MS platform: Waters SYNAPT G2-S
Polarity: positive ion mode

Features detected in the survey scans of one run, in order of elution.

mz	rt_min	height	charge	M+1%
750.780	12.21	5.1e2	-	-
121.040	12.21	3.9e2	-	-
269.136	12.21	3.7e2	-	-
124.924	12.21	3.1e2	-	-
127.088	12.21	2.6e2	-	-
215.126	12.27	3.7e3	-	-
478.834	12.27	5.6e2	-	-
157.084	12.27	4.5e2	-	-
845.686	12.27	3.8e2	-	-
413.324	12.27	3.1e2	-	-
331.209	12.35	1.1e3	-	-
354.285	12.35	8.5e2	-	-
239.089	12.35	7.9e2	-	-
410.848	12.35	5.7e2	-	-
326.887	12.35	5.3e2	-	-
103.076	12.35	5.3e2	-	-
302.080	12.35	4.0e2	-	-
218.920	12.35	3.0e2	-	-
240.005	12.35	2.6e2	-	-
488.872	12.35	2.4e2	-	-
633.110	12.41	3.7e3	-	-
171.150	12.41	2.0e3	-	-
152.119	12.41	6.1e2	-	-
262.181	12.41	4.0e2	-	-
249.049	12.41	3.5e2	-	-
125.108	12.47	1.5e3	-	-
139.099	12.47	6.3e2	-	-
234.894	12.47	5.8e2	-	-
280.097	12.47	4.7e2	-	-
123.941	12.47	4.4e2	-	-
702.858	12.47	3.9e2	-	-
172.112	12.47	3.6e2	-	-
571.322	12.55	1.2e3	-	-
659.374	12.55	1.1e3	3	64
600.677	12.55	1.1e3	-	-
175.133	12.55	6.9e2	-	-
201.111	12.55	6.1e2	-	-
708.027	12.55	5.4e2	3	153
150.978	12.55	5.3e2	-	-
177.114	12.55	4.6e2	-	-
